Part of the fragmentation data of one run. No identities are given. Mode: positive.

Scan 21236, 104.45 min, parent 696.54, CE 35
(351.20 0.165) (353.31 0.202) (507.45 0.474) (529.53 0.272) (531.33 0.113) (546.62 0.082) (547.48 0.297) (571.52 0.189) (611.57 0.446) (628.84 0.225) (629.66 1.000) (646.52 0.134) (647.56 0.377) (678.43 0.109)

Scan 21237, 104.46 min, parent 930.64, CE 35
(283.23 0.584) (415.24 0.043) (437.13 0.062) (481.31 0.041) (631.25 0.105) (912.69 0.112) (913.33 1.000)

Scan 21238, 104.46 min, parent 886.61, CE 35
(283.28 0.687) (587.33 0.053) (781.35 0.050) (869.37 1.000)

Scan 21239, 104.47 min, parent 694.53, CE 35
(241.32 0.099) (275.15 0.230) (293.22 0.140) (349.33 0.124) (353.35 0.243) (505.37 0.131) (527.48 0.096) (545.40 0.239) (609.46 0.158) (613.79 0.086) (627.44 1.000) (645.54 0.870) (663.39 0.960) (676.73 0.090)

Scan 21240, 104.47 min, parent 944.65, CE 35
(283.30 1.000) (287.38 0.153) (327.17 0.451) (369.55 0.219) (488.85 0.077) (675.20 0.186) (896.00 0.121) (913.35 0.646) (936.82 0.579)

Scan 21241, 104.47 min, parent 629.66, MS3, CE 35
(254.44 0.082) (277.30 0.377) (307.34 0.094) (333.21 0.089) (335.22 0.098) (353.53 0.097) (429.55 0.104) (435.67 0.159) (449.61 0.152) (489.65 0.135) (519.63 0.117) (529.53 0.102) (537.59 0.381) (611.52 1.000)

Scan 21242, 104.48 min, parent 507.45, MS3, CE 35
(175.80 0.375) (200.42 0.516) (211.37 0.809) (233.17 1.000) (279.33 0.393)

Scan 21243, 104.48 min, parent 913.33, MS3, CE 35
(283.50 0.457) (393.15 0.386) (588.25 0.342) (693.89 1.000)

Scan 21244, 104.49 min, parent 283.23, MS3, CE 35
(94.79 0.471) (140.83 0.500) (237.19 1.000)

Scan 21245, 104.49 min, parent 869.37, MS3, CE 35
(261.33 0.083) (283.39 1.000) (393.49 0.159) (419.40 0.105) (719.41 0.285)

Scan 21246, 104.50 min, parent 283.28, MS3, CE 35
(120.78 0.955) (135.13 0.510) (139.24 1.000) (149.12 0.528)

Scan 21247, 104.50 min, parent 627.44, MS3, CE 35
(183.15 0.284) (204.89 0.979) (259.39 0.797) (337.26 0.690) (353.45 1.000) (365.40 0.892) (449.60 0.280) (497.46 0.211) (535.66 0.139) (541.40 0.128) (543.38 0.984) (569.38 0.424) (609.54 0.326)

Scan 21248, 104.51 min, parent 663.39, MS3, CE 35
(275.20 0.098) (386.87 0.052) (551.38 0.341) (607.30 1.000)

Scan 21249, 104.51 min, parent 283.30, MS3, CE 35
(92.96 1.000)

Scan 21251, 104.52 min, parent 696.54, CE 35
(335.41 0.118) (351.30 0.159) (353.29 0.171) (383.36 0.092) (507.40 0.408) (515.57 0.094) (529.50 0.233) (547.42 0.509) (571.44 0.145) (611.45 0.432) (629.52 1.000) (647.40 0.477) (665.56 0.093) (678.73 0.115)

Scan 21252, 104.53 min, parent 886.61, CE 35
(283.32 0.678) (327.31 0.064) (587.28 0.068) (869.33 1.000)

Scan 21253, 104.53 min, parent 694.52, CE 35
(275.28 0.208) (283.51 0.108) (349.31 0.143) (353.26 0.272) (367.31 0.111) (491.49 0.108) (535.63 0.111) (545.37 0.203) (613.45 0.134) (627.44 0.833) (644.42 0.137) (645.54 1.000) (663.44 0.594) (676.34 0.116)

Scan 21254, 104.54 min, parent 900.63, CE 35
(283.29 1.000) (415.39 0.041) (825.27 0.054) (869.41 0.398)

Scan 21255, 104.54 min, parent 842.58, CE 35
(283.24 0.590) (543.24 0.046) (825.28 1.000)

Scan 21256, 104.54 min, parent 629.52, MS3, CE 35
(201.32 0.133) (243.15 0.104) (261.33 0.168) (337.35 0.111) (353.39 0.192) (381.44 0.237) (433.17 0.202) (453.16 0.177) (529.78 0.158) (537.43 0.250) (569.09 0.099) (583.21 0.133) (587.74 0.117) (611.50 1.000)

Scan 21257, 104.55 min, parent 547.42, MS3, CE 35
(185.57 1.000) (253.02 0.287) (261.47 0.471) (279.15 0.105) (391.19 0.394) (396.47 0.260) (435.39 0.184) (455.43 0.304) (529.54 0.354)

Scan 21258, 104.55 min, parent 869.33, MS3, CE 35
(283.24 1.000) (374.89 0.185) (415.37 0.129) (419.34 0.085) (537.26 0.344) (587.20 0.630) (631.11 0.419)

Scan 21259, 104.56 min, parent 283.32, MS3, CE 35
(85.30 0.439) (107.06 0.419) (111.22 0.257) (149.05 1.000) (153.21 0.667)

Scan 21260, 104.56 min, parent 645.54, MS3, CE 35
(237.27 0.093) (261.41 0.060) (274.26 0.224) (277.16 0.134) (279.42 0.107) (295.02 0.099) (337.54 0.087) (353.43 0.060) (507.62 0.127) (513.80 0.164) (529.38 0.097) (548.86 0.135) (609.53 0.084) (627.31 1.000)

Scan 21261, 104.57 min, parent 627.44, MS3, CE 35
(229.38 0.120) (249.34 0.191) (275.45 0.232) (277.39 0.396) (301.34 0.297) (327.27 0.193) (429.54 0.261) (449.38 0.131) (495.60 0.256) (497.46 0.318) (509.06 0.177) (527.27 0.179) (535.64 0.199) (609.57 1.000)

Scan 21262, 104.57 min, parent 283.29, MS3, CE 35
(95.01 0.885) (106.77 1.000) (109.08 0.482) (239.43 0.364)

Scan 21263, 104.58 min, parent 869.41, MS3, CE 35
(283.42 0.763) (437.39 0.296) (499.18 1.000)

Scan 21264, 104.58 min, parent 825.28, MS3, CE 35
(283.07 1.000) (543.40 0.576) (576.40 0.473)

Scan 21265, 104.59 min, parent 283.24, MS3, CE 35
(96.98 0.281) (107.06 0.867) (121.03 0.382) (123.04 0.280) (149.23 1.000) (237.23 0.446)

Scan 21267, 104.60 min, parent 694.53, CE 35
(275.32 0.330) (279.29 0.180) (293.33 0.186) (335.13 0.136) (349.34 0.200) (353.27 0.513) (367.34 0.221) (507.44 0.193) (545.44 0.206) (626.52 0.148) (627.58 0.972) (644.62 0.467) (645.47 1.000) (663.37 0.954)

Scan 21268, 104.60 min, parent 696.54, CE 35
(337.44 0.163) (351.35 0.084) (473.48 0.056) (490.90 0.050) (491.54 0.371) (508.57 0.070) (531.43 1.000) (548.36 0.051) (549.59 0.093) (612.54 0.099) (613.54 0.526) (630.62 0.232) (631.62 0.750) (649.61 0.062)

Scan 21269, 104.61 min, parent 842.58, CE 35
(283.40 0.743) (543.06 0.044) (825.39 1.000)

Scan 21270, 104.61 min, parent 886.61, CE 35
(283.29 0.572) (869.32 1.000)

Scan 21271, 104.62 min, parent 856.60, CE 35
(283.30 1.000) (825.42 0.381)

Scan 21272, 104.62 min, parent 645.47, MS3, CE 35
(172.91 0.179) (245.31 0.246) (275.12 1.000) (277.24 0.238) (293.43 0.275) (301.63 0.181) (303.54 0.199) (347.01 0.173) (351.11 0.145) (351.79 0.226) (437.29 0.176) (545.64 0.127) (547.33 0.218) (627.58 0.692)

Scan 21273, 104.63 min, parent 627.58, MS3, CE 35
(258.99 0.218) (263.03 0.129) (275.47 0.100) (277.45 0.666) (295.43 0.351) (333.42 0.416) (369.13 0.143) (427.49 0.106) (437.58 0.109) (439.65 0.250) (511.94 0.464) (517.68 0.245) (553.50 0.109) (609.78 1.000)

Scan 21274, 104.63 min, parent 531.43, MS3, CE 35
(156.91 0.145) (185.24 0.105) (245.48 0.065) (279.31 0.065) (283.09 0.068) (327.65 0.207) (383.34 0.104) (387.22 0.054) (397.51 0.176) (433.66 0.081) (439.56 0.270) (447.68 0.144) (457.33 0.074) (513.44 1.000)

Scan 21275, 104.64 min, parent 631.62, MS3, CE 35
(190.04 0.297) (277.75 0.620) (307.35 0.622) (337.48 0.236) (351.50 0.600) (354.74 0.239) (371.78 0.689) (385.41 0.602) (441.28 0.182) (507.48 0.357) (521.74 0.274) (529.39 0.293) (557.61 0.576) (613.57 1.000)

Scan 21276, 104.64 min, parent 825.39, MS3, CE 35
(215.23 0.162) (283.32 1.000) (327.28 0.128) (415.42 0.215) (543.19 0.327) (569.78 0.114) (587.56 0.093) (613.46 0.069) (781.54 0.043)

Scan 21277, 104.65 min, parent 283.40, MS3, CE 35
(85.00 0.081) (92.91 0.123) (94.98 0.566) (121.12 0.405) (122.97 0.303) (137.06 0.324) (153.16 0.089) (237.23 1.000) (243.95 0.198)

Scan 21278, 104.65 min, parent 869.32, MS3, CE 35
(569.96 0.414) (585.33 1.000) (737.35 0.317) (745.55 0.414)

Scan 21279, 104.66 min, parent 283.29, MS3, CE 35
(95.24 0.385) (96.93 1.000) (135.27 0.439) (187.03 0.249) (237.55 0.197)

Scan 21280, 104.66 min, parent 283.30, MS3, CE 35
(95.11 0.228) (97.00 1.000) (107.21 0.125) (120.99 0.240) (125.44 0.392) (153.13 0.108) (193.60 0.867)

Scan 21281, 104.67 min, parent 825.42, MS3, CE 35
(283.41 0.289) (375.65 0.142) (675.39 1.000)

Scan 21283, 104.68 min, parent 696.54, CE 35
(337.39 0.203) (351.41 0.078) (490.69 0.088) (491.41 0.699) (507.45 0.100) (508.52 0.214) (531.43 1.000) (549.49 0.071) (612.74 0.143) (613.64 0.528) (630.63 0.183) (631.49 0.768) (648.46 0.099) (649.52 0.084)

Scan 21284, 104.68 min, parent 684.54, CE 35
(333.30 0.816) (335.40 0.169) (375.40 0.180) (389.44 0.620) (491.38 0.520) (509.42 0.140) (531.50 0.927) (561.36 0.149) (613.47 0.193) (631.50 1.000) (649.26 0.356) (665.56 0.206) (666.60 0.206) (667.50 0.218)

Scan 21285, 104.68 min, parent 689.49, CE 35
(313.42 0.072) (335.21 0.097) (353.34 1.000) (391.43 0.102) (393.20 0.080) (409.49 0.470) (531.53 0.185) (550.49 0.078) (560.60 0.133) (589.64 0.185) (603.37 0.182) (604.58 0.123) (621.50 0.229) (622.58 0.165)

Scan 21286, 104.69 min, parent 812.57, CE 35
(283.37 1.000) (675.52 0.047) (781.51 0.532)

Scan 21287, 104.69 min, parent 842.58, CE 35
(283.36 0.635) (543.31 0.063) (587.39 0.053) (825.44 1.000)

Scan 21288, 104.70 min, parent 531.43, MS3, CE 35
(149.12 0.166) (280.99 0.171) (335.29 0.224) (339.54 0.165) (393.69 0.151) (397.64 0.214) (421.71 0.289) (429.63 0.182) (433.69 0.161) (439.54 0.452) (449.12 0.155) (457.45 0.988) (475.38 0.496) (513.58 1.000)

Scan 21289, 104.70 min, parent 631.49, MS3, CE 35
(186.27 0.065) (269.24 0.107) (297.34 0.067) (337.44 0.183) (339.56 0.178) (351.30 0.143) (445.74 0.089) (475.61 0.069) (515.57 0.149) (517.54 0.073) (529.35 0.136) (539.47 0.081) (557.49 0.322) (613.72 1.000)

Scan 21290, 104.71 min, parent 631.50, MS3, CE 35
(222.08 0.663) (241.34 0.151) (277.20 0.633) (278.84 0.202) (346.53 0.125) (351.27 0.295) (403.53 0.261) (453.40 0.305) (517.51 0.405) (539.45 0.562) (557.61 0.708) (583.63 0.260) (613.44 1.000)

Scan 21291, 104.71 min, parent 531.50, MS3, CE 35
(247.25 0.085) (315.53 0.348) (439.62 0.183) (513.54 1.000)

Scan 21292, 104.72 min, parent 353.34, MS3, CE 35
(113.12 0.368) (235.57 0.519) (255.07 0.294) (335.41 1.000)

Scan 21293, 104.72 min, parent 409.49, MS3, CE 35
(250.99 0.139) (253.39 0.060) (353.34 1.000)

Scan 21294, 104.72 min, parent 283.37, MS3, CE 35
(81.02 0.211) (82.51 0.408) (92.90 1.000) (94.84 0.333) (96.99 0.810) (107.14 0.178) (109.16 0.213) (121.26 0.131) (135.30 0.591) (148.51 0.201) (237.48 0.708) (240.35 0.165) (264.64 0.143)

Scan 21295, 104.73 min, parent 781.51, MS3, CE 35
(221.84 0.181) (251.82 0.156) (283.27 1.000) (437.40 0.221)

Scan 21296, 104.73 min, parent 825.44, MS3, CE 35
(283.30 1.000) (375.79 0.252) (505.38 0.053) (543.65 0.167) (587.56 0.144) (822.53 0.097)

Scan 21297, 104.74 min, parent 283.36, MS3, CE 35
(81.34 0.438) (109.16 0.128) (121.19 0.313) (135.07 1.000) (250.44 0.367) (275.35 0.156)

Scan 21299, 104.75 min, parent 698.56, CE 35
(269.17 0.061) (337.36 0.091) (491.46 0.646) (507.63 0.084) (508.45 0.152) (531.41 1.000) (548.55 0.067) (549.46 0.071) (612.40 0.085) (613.54 0.511) (630.63 0.280) (631.57 0.660) (648.40 0.068) (649.44 0.073)

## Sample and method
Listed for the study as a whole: food metagenome, blank sample
MS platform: LTQ-FT (Thermo Fisher Scientific)
Run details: organism: food metagenome; food: Pork hum
Project: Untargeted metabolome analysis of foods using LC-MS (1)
